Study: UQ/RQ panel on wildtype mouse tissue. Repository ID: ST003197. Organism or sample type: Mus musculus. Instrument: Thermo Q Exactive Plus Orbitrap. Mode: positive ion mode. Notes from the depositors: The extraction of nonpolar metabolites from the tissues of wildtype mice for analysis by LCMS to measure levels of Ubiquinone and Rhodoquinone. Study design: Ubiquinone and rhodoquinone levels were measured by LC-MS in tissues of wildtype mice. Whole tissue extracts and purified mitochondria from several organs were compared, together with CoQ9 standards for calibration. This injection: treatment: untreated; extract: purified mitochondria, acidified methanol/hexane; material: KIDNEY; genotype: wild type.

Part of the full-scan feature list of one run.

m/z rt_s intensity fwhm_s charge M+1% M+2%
846.557 648 4.8e4 1 - - -
805.566 648 8.1e4 2 - - -
793.345 648 6.6e4 32 - - -
861.551 648 4.8e4 1 - - -
870.558 648 4.0e4 3 - - -
875.484 648 3.7e4 2 - - -
800.561 648 1.1e5 41 1 65 -
910.557 648 7.2e4 1 - - -
908.506 648 5.7e4 0 - - -
792.897 648 1.4e5 30 1 49 -
812.657 648 9.5e4 3 - - -
805.577 648 9.4e4 9 - - -
879.585 648 6.5e4 4 - - -
886.732 648 4.2e4 19 - - -
825.463 649 4.0e4 2 - - -
792.345 649 1.3e5 32 - - -
886.578 649 8.0e4 1 - - -
874.478 649 5.8e4 3 - - -
869.545 649 4.5e4 1 - - -
940.467 649 3.6e4 2 - - -
927.747 649 7.7e4 4 - - -
890.459 649 4.1e4 2 - - -
865.458 649 4.3e4 1 - - -
913.578 649 3.4e4 1 - - -
880.603 649 7.9e4 2 - - -
886.550 649 6.8e4 1 - - -
701.551 649 7.5e4 4 - - -
792.984 649 5.0e4 9 - - -
793.838 649 4.9e4 2 - - -
965.489 649 4.5e4 5 - - -
796.578 649 1.7e5 6 - - -
907.487 649 4.0e4 1 - - -
840.449 650 3.5e4 3 - - -
729.571 650 3.8e4 2 - - -
793.286 650 8.0e4 39 - - -
930.597 650 5.0e4 1 - - -
861.543 650 4.5e4 1 - - -
856.508 650 7.0e4 1 - - -
610.524 650 6.7e4 31 - - -
835.521 650 5.7e4 2 - - -
871.559 650 4.1e4 3 - - -
796.585 650 1.5e5 1 - - -
908.522 650 5.0e4 2 - - -
855.557 650 3.6e4 2 - - -
891.485 650 3.5e4 2 - - -
854.582 651 6.6e4 1 - - -
839.553 651 6.6e4 2 - - -
832.240 651 5.7e4 55 - - -
864.457 651 4.6e4 8 - - -
852.567 651 7.7e4 4 - - -
879.577 651 6.3e4 1 - - -
804.469 651 5.0e4 2 - - -
846.557 651 4.9e4 6 - - -
731.576 651 3.5e4 4 - - -
908.508 651 5.8e4 2 - - -
822.590 651 5.7e4 1 - - -
890.589 651 5.0e4 5 - - -
870.555 651 4.2e4 4 - - -
802.547 651 3.9e4 4 - - -
799.545 651 3.5e4 6 - - -
856.505 651 6.5e4 3 - - -
927.745 651 6.5e4 2 - - -
854.552 651 6.2e4 0 - - -
862.586 651 3.5e4 2 - - -
811.525 651 1.2e5 4 - - -
835.615 651 6.5e4 1 - - -
797.517 652 6.8e4 1 - - -
801.556 652 5.5e4 3 - - -
857.509 652 4.4e4 1 - - -
926.560 652 5.4e4 3 - - -
910.547 652 8.5e4 7 - - -
868.476 652 3.9e4 1 - - -
796.581 652 1.5e5 3 - - -
707.541 652 4.1e4 6 - - -
913.569 652 3.7e4 1 - - -
792.833 652 7.4e4 2 1 73 -
871.561 652 3.6e4 4 - - -
852.573 652 6.1e4 1 - - -
840.587 652 7.0e4 1 1 63 -
848.471 652 4.5e4 7 - - -
822.458 652 4.7e4 22 - - -
862.600 653 4.8e4 2 - - -
854.545 653 5.8e4 2 - - -
865.449 653 4.6e4 1 - - -
882.482 653 1.5e5 40 - - -
831.578 653 7.1e4 1 - - -
854.566 653 6.1e4 1 - - -
839.550 653 5.7e4 2 - - -
801.550 653 5.0e4 2 - - -
798.549 653 6.1e4 2 - - -
839.563 653 5.2e4 2 - - -
926.556 653 4.7e4 4 - - -
826.491 653 4.2e4 2 - - -
747.567 654 9.5e4 1 - - -
857.511 654 5.2e4 1 - - -
821.458 654 4.7e4 5 - - -
897.498 654 4.3e4 1 - - -
801.565 654 5.9e4 2 - - -
706.530 654 7.1e4 5 - - -
907.488 654 4.7e4 3 - - -
